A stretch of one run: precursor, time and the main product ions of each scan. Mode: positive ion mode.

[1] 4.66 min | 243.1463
strong (>30%): 243.1471
medium (5-30%): 226.2011 217.1091 199.0919 183.0689 174.0885 120.0831

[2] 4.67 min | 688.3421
strong (>30%): 335.1534 326.2055 268.0713 229.1630 211.1361 183.1464
medium (5-30%): 686.3493 573.2695 498.1812 460.2072 380.1182 269.1252 240.0702 230.0799

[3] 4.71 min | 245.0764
strong (>30%): 245.0782
medium (5-30%): 129.0885 120.0826 98.0609
weak (<5%): 171.0193

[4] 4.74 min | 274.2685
strong (>30%): 274.2722
medium (5-30%): 238.2514 228.9666 178.0498 130.0377 97.1011 88.0788

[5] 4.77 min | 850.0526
strong (>30%): 850.0438 809.0074 808.0066
medium (5-30%): 807.9357 675.9869 523.9274 484.1263 345.2079 319.9291 308.1317 299.9295 245.9501 227.9279 178.0122

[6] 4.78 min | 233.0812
strong (>30%): 233.0795
medium (5-30%): 215.2025 125.0797

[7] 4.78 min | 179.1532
strong (>30%): 179.1513
medium (5-30%): 105.0314
weak (<5%): 173.9262 163.1186 151.1190 118.9178

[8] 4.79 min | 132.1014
strong (>30%): 132.1037
medium (5-30%): 115.0869 86.0939

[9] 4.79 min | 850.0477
strong (>30%): 850.0405 807.9993
medium (5-30%): 810.0052 809.0239 808.9906 711.3223 543.9593 523.9515 469.0940 446.1867 416.2196 247.0005 238.9249 203.1804

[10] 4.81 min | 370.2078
strong (>30%): 273.1301 229.1514
medium (5-30%): 347.0178 309.2171 301.1266 299.1058 299.0137 231.1226 212.1433 211.1418 205.0717 183.1184 132.1000 86.0968

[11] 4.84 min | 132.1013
strong (>30%): 132.1014 86.0965

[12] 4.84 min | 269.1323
strong (>30%): 269.1335
medium (5-30%): 262.0677 214.1266 211.9189 204.1319 165.8913

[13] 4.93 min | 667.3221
strong (>30%): 292.1073 264.1126
medium (5-30%): 293.1116 265.1169
weak (<5%): 667.3253 213.0657 195.0522

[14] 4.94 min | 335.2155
strong (>30%): 335.2199
medium (5-30%): 331.1267 315.1841 311.1513 293.1275 292.1148 287.1233 272.0902 264.1160 251.0923 244.1206 212.1031 181.0818 141.0871

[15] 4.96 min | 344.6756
strong (>30%): 335.1475 116.0717
medium (5-30%): 336.1635 269.0632 268.0648 252.1341 229.1509 215.0916 183.1472 170.1122 166.1182 140.0709 117.0670 116.0492

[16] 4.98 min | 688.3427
strong (>30%): 573.2718 363.1430 336.1533 335.1478 327.2110 326.2078 268.0641 250.0580 211.1460 183.1522
medium (5-30%): 333.0691 326.1786 245.1105 230.1570

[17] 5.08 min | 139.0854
strong (>30%): 139.0845
medium (5-30%): 133.9960 121.0698 121.0474 120.0476 110.0728 97.9971
weak (<5%): 109.0779

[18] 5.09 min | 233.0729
strong (>30%): 225.0618 215.1396 116.0789

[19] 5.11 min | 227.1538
strong (>30%): 211.1067 161.9617 139.0919

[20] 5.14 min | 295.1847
strong (>30%): 293.2283 293.2003 293.1508 279.2326 277.1832 268.1303 250.1819 239.1312 234.1089 225.1144 221.1162 217.0132 175.1122 119.0834

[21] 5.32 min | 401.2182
strong (>30%): 363.1328 229.1597
medium (5-30%): 399.3101 399.2209 381.2540 377.2076 336.1428 335.1492 278.1990 268.0627 230.1624 230.1220 206.0856 101.0650

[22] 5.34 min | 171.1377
strong (>30%): 171.1369
medium (5-30%): 153.9931

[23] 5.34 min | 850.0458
strong (>30%): 850.0386 807.9988 675.9982
medium (5-30%): 809.0125 808.9754 807.9062 583.9608 579.0922 563.9796 340.1707 339.9281 263.1469 236.9542 233.0851

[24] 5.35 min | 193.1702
strong (>30%): 193.1664
medium (5-30%): 167.0686 137.1023

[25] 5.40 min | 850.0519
strong (>30%): 850.0489 807.9940
medium (5-30%): 844.4842 809.4836 808.9946 807.9339 675.9879 675.9272 563.9678 434.2552 431.8015 321.1904 266.9966 231.0785

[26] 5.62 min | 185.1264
strong (>30%): 185.1294
medium (5-30%): 166.1258 85.4324

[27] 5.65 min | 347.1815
strong (>30%): 347.1770
medium (5-30%): 325.1418 312.9641 274.1662 251.1434 251.0494 219.1045 206.1295

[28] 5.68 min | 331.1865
strong (>30%): 331.1858
medium (5-30%): 207.1242 120.0539
weak (<5%): 308.0745 307.7827 289.1113 279.2191 277.1659 264.0648 262.1562 255.2129 216.0924 215.1289 169.1196

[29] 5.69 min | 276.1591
strong (>30%): 276.1572
medium (5-30%): 265.0829 261.1332 260.1251 248.0210 220.0999 217.1212 215.1231 140.1064
weak (<5%): 233.1286 217.0515

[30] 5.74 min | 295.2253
strong (>30%): 277.1800 221.1142
medium (5-30%): 293.1845 278.2170 277.1109 253.0201 221.0709 193.1256 193.1062 175.0974 165.0612 165.0354 137.0966

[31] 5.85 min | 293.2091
strong (>30%): 291.2440 291.1640 249.1734 245.9594 231.0308 189.0208 179.1088 176.1461 175.1251

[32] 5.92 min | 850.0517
strong (>30%): 808.0067
medium (5-30%): 850.0568 809.9794 808.9930 807.8851 782.3886 675.9671 543.9414 319.9174 318.8925 299.9247 285.9350 276.9743 236.9607

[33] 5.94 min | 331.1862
strong (>30%): 313.2461 298.7682 296.2305 279.1307 271.1923 271.0876 188.0839 181.1184 105.0725
medium (5-30%): 185.1538 97.0945

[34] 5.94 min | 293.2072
strong (>30%): 293.2054
medium (5-30%): 277.1148 264.1903 259.1942 235.1190 167.0872

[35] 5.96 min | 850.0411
strong (>30%): 850.0296 807.9973 807.8871 675.9761
medium (5-30%): 809.9934 808.9988 661.0096 655.9508 543.9694 451.9418 332.8703 247.9347 234.9703 165.9438

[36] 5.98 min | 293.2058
strong (>30%): 293.2030
medium (5-30%): 291.2309 291.1971 249.1953 203.0991 141.1288 82.0264 80.9466

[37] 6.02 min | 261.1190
strong (>30%): 245.0897 240.0894 224.2009 194.9350 129.1046

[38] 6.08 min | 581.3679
strong (>30%): 581.3597
medium (5-30%): 579.3613 561.3926 541.1159 517.9720 445.2596 386.0905 294.2007 288.1660 214.1108 175.1146
weak (<5%): 570.3243 399.2407

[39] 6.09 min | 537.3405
strong (>30%): 537.3401
medium (5-30%): 535.2730 513.1901 499.2021 407.1856 383.1264 354.9148 339.0680 326.9478 294.1332 261.0754 258.0681 238.8900 219.1073

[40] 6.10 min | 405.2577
strong (>30%): 405.2607
medium (5-30%): 403.2565 362.1145 344.1512 341.9170 337.1560 319.1692 308.1626 290.9901 271.0892 247.0574 235.1140 211.1338 163.0204

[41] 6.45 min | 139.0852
strong (>30%): 139.0816 121.0782
medium (5-30%): 121.0499 120.0444 109.0696

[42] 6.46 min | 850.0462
strong (>30%): 808.0027
medium (5-30%): 850.0498 809.0060 807.9047 675.9792 543.9614 471.9709 424.0969 384.6875 345.2339 319.9355 248.8974 236.9625 228.8991

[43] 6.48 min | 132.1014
strong (>30%): 132.1010 86.0957

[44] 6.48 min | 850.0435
strong (>30%): 850.0477 808.0010
medium (5-30%): 809.0071 675.9858 543.9639 449.9607 341.1822 339.9421 328.9724 319.9376 287.9985 284.1578 259.9106 250.8727

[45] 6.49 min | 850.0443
strong (>30%): 850.0457 809.0030 807.9996
medium (5-30%): 810.0166 676.9778 676.0118 584.1738 563.9312 543.9420 471.8204 319.9424 265.1068 258.9472 248.8646

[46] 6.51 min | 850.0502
strong (>30%): 850.0471 808.0017
medium (5-30%): 809.9889 809.0067 808.9294 807.9363 675.9846 655.9666 543.9623 527.0754 471.9498 438.1235 366.0598 359.9457

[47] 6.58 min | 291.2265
strong (>30%): 291.2274
medium (5-30%): 276.8724 212.8417 177.0561

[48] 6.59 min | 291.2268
strong (>30%): 291.2249
medium (5-30%): 249.1844 233.1079 166.1143
weak (<5%): 215.9538

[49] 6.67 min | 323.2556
strong (>30%): 321.2328
medium (5-30%): 321.2845 321.1655 297.1075 281.2319 263.1943 188.1007 163.0616 137.1284 118.0892 103.0785

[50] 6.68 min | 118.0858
strong (>30%): 118.0849
medium (5-30%): 118.1210 118.0469 117.9596

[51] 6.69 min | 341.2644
strong (>30%): 341.2608
medium (5-30%): 285.1666 261.0840 216.9074 197.0809 177.1108 145.8776

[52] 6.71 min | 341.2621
strong (>30%): 341.2620
medium (5-30%): 339.2367 335.0685 216.9242 164.1140 142.9581 103.0828
weak (<5%): 336.7046 310.3004 253.0284

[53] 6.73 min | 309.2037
strong (>30%): 309.2026
medium (5-30%): 307.2690 307.2416 307.1901 273.9293 208.1064

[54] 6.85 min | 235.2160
strong (>30%): 235.2158
medium (5-30%): 217.0940 207.0860 132.0376 123.0890
weak (<5%): 193.1060

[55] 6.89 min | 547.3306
strong (>30%): 488.2958 487.2985 431.2333 375.1645 319.1096 263.0463
medium (5-30%): 509.2728 505.2935 413.2633 393.1738 376.1773 375.1001 320.1119 264.0323

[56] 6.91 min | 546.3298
strong (>30%): 487.2922 375.1688 263.0473
medium (5-30%): 509.2721 488.3030 488.2527 456.7170 432.2380 431.2291 376.1774 321.0741 320.1092 319.1093 195.1068

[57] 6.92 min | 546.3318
strong (>30%): 488.2903 487.2943 432.2472 431.2349 376.1715 375.1710
medium (5-30%): 543.1191 480.4722 377.1714 376.1412 319.0807 263.0454 256.8643 233.0322

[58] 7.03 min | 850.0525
strong (>30%): 850.0475 808.0029
medium (5-30%): 809.0049 807.8655 807.8345 675.9731 655.9846 552.3040 409.9486 360.8978 359.9494 261.1636 245.9348 161.0268

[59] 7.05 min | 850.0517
strong (>30%): 850.0493 808.0071
medium (5-30%): 809.0314 808.9846 807.9216 675.9822 635.9807 563.9778 543.9614 425.2079 411.9442 362.2134 310.1580 245.9320

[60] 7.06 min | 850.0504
strong (>30%): 850.0574 808.0000
medium (5-30%): 809.9517 808.9946 675.9891 614.8505 471.9775 415.0051 402.7325 319.9365 307.9658 281.9312 247.9148 226.1264

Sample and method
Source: Staphylococcus warneri
Instrument: maXis
Extract: methanol
Medium: Tryptic Soy Broth
Material: bacterial culture supernatant extract
Setting: healthy human skin isolate
Data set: Staphylococcus healthy skin isolates
